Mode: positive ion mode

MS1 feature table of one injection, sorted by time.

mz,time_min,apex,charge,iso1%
131.053,0.85,4.8e1,-,-
560.175,0.85,2.1e1,-,-
177.061,0.86,5.1e1,-,-
118.085,0.87,6.2e1,-,-
247.055,0.87,2.8e1,-,-
127.037,0.87,2.3e1,-,-
130.962,0.90,1.1e1,-,-
161.090,0.92,5.7e1,-,-
111.040,0.92,3.4e1,-,-
666.166,0.93,6.4e1,-,-
503.204,0.93,5.8e1,-,-
264.021,0.93,4.7e1,-,-
115.037,0.93,3.5e1,-,-
1921.612,0.93,1.9e1,-,-
1189.403,0.94,6.1e1,-,-
1048.287,0.94,5.4e1,-,-
1227.354,0.94,5.3e1,-,-
366.107,0.94,5.2e1,-,-
109.028,0.94,5.0e1,-,-
696.208,0.94,4.9e1,-,-
259.083,0.94,4.7e1,-,-
360.144,0.94,4.2e1,-,-
883.748,0.94,3.7e1,-,-
432.163,0.94,3.2e1,-,-
462.179,0.94,3.1e1,-,-
1043.366,0.94,2.7e1,-,-
631.134,0.94,2.3e1,-,-
149.057,0.94,1.8e1,-,-
134.044,0.96,4.9e1,-,-
577.088,0.96,4.1e1,-,-
485.119,0.96,3.0e1,-,-
561.216,0.96,2.0e1,-,-
106.050,0.96,1.5e1,-,-
514.128,0.96,6.3e1,-,-
673.160,0.96,6.0e1,-,-
836.113,0.96,4.9e1,-,-
337.088,0.96,4.8e1,-,-
354.102,0.96,3.0e1,-,-
477.170,0.96,2.4e1,-,-
525.660,0.96,2.2e1,-,-
1179.258,0.96,2.1e1,-,-
275.991,0.97,6.0e1,-,-
805.169,0.97,4.7e1,-,-
486.042,0.97,2.2e1,-,-
104.067,0.97,1.7e1,-,-
875.066,0.98,1.7e1,-,-
134.041,1.00,3.4e1,-,-
494.004,1.00,2.2e1,-,-
397.034,1.01,3.3e1,-,-
591.957,1.03,1.1e1,-,-
231.974,1.05,1.4e1,-,-
129.019,1.06,1.2e1,-,-
157.011,1.07,3.3e1,-,-
349.981,1.07,1.9e1,-,-
367.996,1.07,1.3e1,-,-
277.961,1.07,6.1e1,-,-
247.037,1.07,4.1e1,-,-
463.070,1.07,9.1e0,-,-
495.010,1.08,2.9e1,-,-
159.940,1.09,1.3e1,-,-
305.135,1.09,1.2e1,-,-
543.118,1.10,2.1e1,-,-
116.030,1.10,9.0e0,-,-
277.027,1.11,5.3e1,-,-
321.964,1.11,2.5e1,-,-
138.052,1.11,1.7e1,-,-
334.968,1.12,3.0e1,-,-
333.971,1.12,1.6e1,-,-
286.932,1.12,1.4e1,-,-
141.962,1.12,2.4e1,-,-
230.989,1.12,1.8e1,-,-
115.038,1.12,1.7e1,-,-
247.044,1.13,3.3e1,-,-
205.948,1.13,3.1e1,-,-
129.018,1.13,1.4e1,-,-
101.024,1.13,1.2e1,-,-
187.945,1.13,8.1e0,-,-
405.996,1.14,1.1e1,-,-
123.054,1.14,9.1e0,-,-
365.097,1.15,2.5e1,1,24
362.990,1.15,2.4e1,-,-
276.116,1.18,5.9e1,-,-
143.035,1.18,2.1e1,-,-
141.955,1.20,4.2e1,-,-
189.038,1.21,2.1e1,-,-
396.041,1.22,2.5e1,-,-
113.964,1.22,2.4e1,-,-
158.959,1.23,3.3e1,-,-
128.948,1.23,2.2e1,-,-
259.957,1.23,1.7e1,-,-
322.085,1.23,1.1e1,-,-
113.962,1.24,2.3e1,-,-
117.930,1.24,9.1e0,-,-
148.061,1.25,2.8e1,-,-
396.033,1.25,2.2e1,-,-
127.039,1.25,1.6e1,-,-
382.075,1.26,2.2e1,-,-
169.989,1.27,1.5e1,-,-
145.964,1.28,1.3e1,-,-
101.021,1.29,1.5e1,-,-
112.046,1.29,1.1e1,-,-
136.061,1.30,4.3e1,-,-
161.092,1.31,6.1e1,-,-
338.090,1.32,1.3e1,-,-
143.961,1.32,1.2e1,-,-
124.038,1.33,3.5e1,-,-
189.040,1.33,2.5e1,-,-
130.052,1.34,1.5e1,-,-
138.058,1.34,8.1e0,-,-
143.030,1.35,2.5e1,-,-
104.108,1.35,2.0e1,-,-
193.927,1.35,8.7e0,-,-
113.021,1.36,2.6e1,-,-
141.015,1.36,2.0e1,-,-
244.986,1.37,8.1e0,-,-
405.986,1.37,8.1e0,-,-
128.948,1.39,2.3e1,-,-
134.039,1.40,1.3e1,-,-
229.156,1.40,8.1e0,-,-
401.960,1.40,1.3e1,-,-
133.030,1.41,6.4e1,-,-
269.970,1.41,4.1e1,-,-
347.945,1.42,1.0e1,-,-
152.049,1.42,9.1e0,-,-
143.036,1.46,5.0e1,-,-
113.965,1.46,2.3e1,-,-
329.926,1.46,1.5e1,-,-
428.018,1.46,1.3e1,-,-
405.983,1.47,6.5e1,-,-
222.062,1.47,6.4e1,-,-
141.018,1.47,6.0e1,1,9
421.006,1.47,2.0e1,-,-
227.016,1.48,6.2e1,-,-
125.022,1.48,5.8e1,-,-
123.007,1.48,2.7e1,-,-
157.011,1.49,5.1e1,-,-
439.983,1.49,5.0e1,-,-
544.123,1.49,4.4e1,-,-
147.028,1.49,2.6e1,-,-
130.050,1.49,2.5e1,-,-
338.597,1.49,2.3e1,-,-
643.164,1.49,2.2e1,-,-
433.975,1.49,1.4e1,-,-
111.007,1.50,6.7e1,-,-
436.984,1.50,1.7e1,-,-
175.023,1.51,3.5e1,-,-
201.956,1.51,2.9e1,-,-
187.109,1.51,1.5e1,-,-
444.939,1.51,9.1e0,-,-
125.030,1.53,1.1e1,-,-
246.146,1.53,9.8e0,-,-
113.961,1.54,3.6e1,-,-
130.966,1.58,4.1e1,-,-
229.155,1.58,2.1e1,-,-
203.054,1.58,8.6e0,-,-
141.959,1.59,5.9e1,-,-
130.051,1.59,4.2e1,-,-
170.077,1.59,2.5e1,-,-
158.961,1.61,4.9e1,-,-
189.039,1.61,1.1e1,-,-
228.967,1.62,5.5e1,-,-
143.964,1.62,1.4e1,-,-
322.580,1.63,2.3e1,-,-
256.963,1.63,2.0e1,-,-
275.992,1.63,1.4e1,-,-
128.952,1.64,2.9e1,-,-
141.959,1.65,5.8e1,-,-
114.073,1.65,1.0e1,-,-
643.163,1.66,4.2e1,-,-
117.939,1.66,9.1e0,-,-
182.076,1.67,2.0e1,-,-
186.954,1.67,1.6e1,-,-
114.967,1.67,1.2e1,-,-
147.048,1.67,1.1e1,-,-
138.998,1.67,1.1e1,-,-
229.161,1.67,9.1e0,-,-
121.063,1.68,2.4e1,-,-
322.581,1.71,3.4e1,-,-
113.965,1.71,2.8e1,-,-
337.083,1.71,9.1e0,-,-
696.062,1.72,9.1e0,-,-
172.058,1.73,1.0e1,-,-
290.573,1.73,1.0e1,-,-
117.931,1.74,1.6e1,-,-
514.118,1.75,3.6e1,-,-
385.074,1.75,1.7e1,-,-
275.984,1.75,9.1e0,-,-
141.957,1.76,5.8e1,-,-
186.950,1.76,1.7e1,-,-
135.944,1.78,1.1e1,-,-
141.960,1.79,6.5e1,-,-
143.956,1.80,1.7e1,-,-
330.056,1.81,4.6e1,-,-
128.951,1.83,3.5e1,-,-
113.034,1.84,5.7e1,-,-
130.967,1.85,3.1e1,-,-
145.011,1.85,1.5e1,-,-
229.151,1.86,5.0e1,-,-
205.031,1.86,3.1e1,-,-
130.049,1.87,6.8e1,-,-
666.071,1.87,5.6e1,-,-
229.156,1.87,5.2e1,-,-
616.174,1.87,9.8e0,-,-
668.064,1.87,9.1e0,-,-
407.993,1.88,6.8e1,-,-
538.120,1.88,6.1e1,1,25
298.569,1.88,4.1e1,2,32
152.057,1.88,2.8e1,-,-
213.979,1.88,2.8e1,-,-
485.124,1.88,2.7e1,-,-
269.157,1.89,3.3e1,-,-
275.559,1.89,2.4e1,-,-
408.986,1.89,1.4e1,-,-
385.103,1.89,1.1e1,-,-
217.952,1.89,2.1e1,-,-
260.153,1.90,1.7e1,-,-
170.043,1.92,5.0e1,-,-
169.009,1.93,4.3e1,-,-
205.031,1.93,2.9e1,-,-
145.013,1.93,1.2e1,-,-
206.036,1.93,9.1e0,-,-
322.086,1.95,1.6e1,-,-
159.960,1.98,9.1e0,-,-
130.963,2.00,4.5e1,-,-
186.955,2.00,2.1e1,-,-
241.156,2.00,2.3e1,-,-
157.996,2.02,1.4e1,-,-
116.070,2.03,2.2e1,-,-
152.054,2.04,4.6e1,-,-
139.020,2.04,1.5e1,-,-
133.106,2.05,4.9e1,-,-
117.938,2.05,9.3e0,-,-
158.000,2.07,1.1e1,-,-
111.028,2.08,8.2e0,-,-
143.957,2.09,9.1e0,-,-
117.932,2.09,9.1e0,-,-
322.080,2.11,9.1e0,-,-
184.061,2.11,2.7e1,-,-
246.138,2.11,8.9e0,-,-
114.966,2.15,1.4e1,-,-
141.959,2.16,5.0e1,-,-
123.039,2.16,1.5e1,-,-
158.003,2.19,1.5e1,-,-
111.019,2.20,1.2e1,-,-
128.949,2.21,3.5e1,-,-
117.928,2.21,1.1e1,-,-
335.126,2.27,2.4e1,-,-
113.963,2.27,4.7e1,-,-
307.078,2.28,1.2e1,-,-
117.938,2.29,1.0e1,-,-
112.957,2.31,1.5e1,-,-
128.952,2.33,4.1e1,-,-
186.952,2.33,2.6e1,-,-
141.960,2.36,5.7e1,-,-
114.976,2.36,1.4e1,-,-
130.965,2.37,4.1e1,-,-
179.053,2.40,2.0e1,-,-
305.122,2.42,3.9e1,-,-
328.194,2.43,2.6e1,-,-
121.085,2.43,1.6e1,-,-
112.012,2.43,9.1e0,-,-
142.962,2.43,9.1e0,-,-
158.001,2.45,2.0e1,-,-
375.209,2.45,9.1e0,-,-
186.956,2.47,3.0e1,-,-
114.970,2.47,1.2e1,-,-
111.016,2.48,2.0e1,-,-
115.964,2.48,1.3e1,-,-
143.961,2.49,9.1e0,-,-
219.967,2.51,3.8e1,-,-
189.954,2.52,3.0e1,-,-
131.048,2.55,4.7e1,-,-
149.051,2.55,3.2e1,-,-
103.051,2.55,2.1e1,-,-
434.155,2.56,4.8e1,-,-
452.166,2.56,3.0e1,-,-
338.101,2.57,2.7e1,-,-
179.066,2.59,3.0e1,-,-
114.967,2.59,1.2e1,-,-
111.021,2.60,1.8e1,-,-
145.925,2.66,1.3e1,-,-
217.103,2.66,2.6e1,-,-
261.043,2.66,1.8e1,-,-
171.061,2.66,1.4e1,-,-
115.962,2.67,1.1e1,-,-
117.932,2.68,1.2e1,-,-
157.997,2.68,1.2e1,-,-
114.973,2.70,1.6e1,-,-
422.158,2.71,2.4e1,-,-
130.964,2.71,3.8e1,-,-
158.003,2.74,1.8e1,-,-
102.009,2.77,9.1e0,-,-
111.019,2.77,1.9e1,-,-
259.043,2.78,6.4e1,-,-
308.088,2.78,5.2e1,-,-
404.152,2.79,5.9e1,-,-
322.208,2.79,2.0e1,1,30
260.162,2.79,1.5e1,-,-
111.984,2.79,1.2e1,-,-
141.958,2.80,3.7e1,-,-
130.969,2.81,5.0e1,-,-
114.966,2.82,9.1e0,-,-
130.965,2.84,4.3e1,-,-
331.003,2.84,2.2e1,-,-
128.951,2.85,4.8e1,-,-
159.029,2.85,3.0e1,-,-
233.145,2.86,3.5e1,-,-
154.988,2.86,8.1e0,-,-
132.099,2.87,9.3e0,-,-
111.020,2.89,2.3e1,-,-
158.000,2.90,1.8e1,-,-
363.158,2.91,3.9e1,-,-
179.123,2.92,1.1e1,-,-
117.936,2.93,9.1e0,-,-
135.101,2.94,2.5e1,-,-
130.004,2.95,8.6e0,-,-
141.957,2.99,3.6e1,-,-
186.957,2.99,2.8e1,-,-
112.954,3.01,1.1e1,-,-
298.098,3.04,3.6e1,-,-
700.142,3.06,1.3e1,-,-
151.989,3.07,8.1e0,-,-
259.038,3.09,1.5e1,-,-
229.152,3.10,2.6e1,-,-
186.953,3.10,2.2e1,-,-
157.082,3.11,2.5e1,-,-
114.972,3.11,1.3e1,-,-
113.963,3.19,5.7e1,-,-
145.929,3.19,1.4e1,-,-
209.096,3.20,2.5e1,-,-
146.057,3.20,2.5e1,1,16
700.140,3.20,1.6e1,-,-
158.002,3.20,2.0e1,-,-
112.014,3.20,8.1e0,-,-
186.956,3.21,3.4e1,-,-
117.938,3.21,8.1e0,-,-
165.057,3.24,9.1e0,-,-
111.981,3.25,1.4e1,-,-
113.961,3.26,5.1e1,-,-
156.967,3.26,9.1e0,-,-
743.188,3.27,1.4e1,-,-
186.951,3.31,3.1e1,-,-
383.096,3.31,1.2e1,-,-
231.171,3.36,5.9e1,-,-
209.150,3.36,1.5e1,-,-
157.998,3.38,1.9e1,-,-
169.974,3.41,8.1e0,-,-
156.960,3.42,8.1e0,-,-
197.079,3.47,1.3e1,-,-
141.959,3.48,4.2e1,-,-
112.958,3.48,1.7e1,-,-
111.018,3.49,2.5e1,-,-
262.107,3.49,1.4e1,-,-
583.156,3.50,2.7e1,-,-
112.014,3.50,1.3e1,-,-
114.970,3.51,1.1e1,-,-
156.962,3.51,9.1e0,-,-
113.963,3.52,5.9e1,-,-
102.012,3.53,1.2e1,-,-
117.092,3.54,2.2e1,-,-
233.981,3.55,1.8e1,-,-
111.978,3.55,1.0e1,-,-
115.963,3.57,1.1e1,-,-
110.017,3.58,1.0e1,-,-
141.956,3.59,3.2e1,-,-
634.047,3.60,4.6e1,-,-
128.952,3.60,3.7e1,-,-
680.070,3.60,3.5e1,-,-
681.074,3.60,3.3e1,-,-
318.037,3.60,1.1e1,-,-
607.597,3.61,5.0e1,-,-
635.065,3.61,4.1e1,-,-
608.587,3.61,3.0e1,-,-
693.073,3.62,4.3e1,-,-
629.129,3.63,1.8e1,-,-
158.000,3.64,1.6e1,-,-
130.157,3.64,1.0e1,-,-
177.054,3.64,5.6e1,-,-
169.973,3.66,1.2e1,-,-
449.100,3.67,4.6e1,-,-
406.158,3.68,2.3e1,-,-
114.969,3.70,8.9e0,-,-
117.938,3.70,9.9e0,-,-
401.152,3.71,4.5e1,-,-
182.974,3.73,1.0e1,-,-
111.018,3.75,2.8e1,-,-
110.019,3.75,1.0e1,-,-
637.129,3.75,1.6e1,-,-
186.957,3.76,2.8e1,-,-
157.999,3.76,1.4e1,-,-
112.013,3.76,1.0e1,-,-
141.959,3.77,3.4e1,-,-
265.153,3.79,2.8e1,-,-
579.121,3.81,6.7e1,-,-
680.060,3.81,5.5e1,-,-
681.085,3.81,4.6e1,-,-
608.103,3.81,3.9e1,-,-
1214.175,3.81,3.6e1,-,-
128.949,3.81,3.3e1,-,-
607.598,3.81,3.2e1,-,-
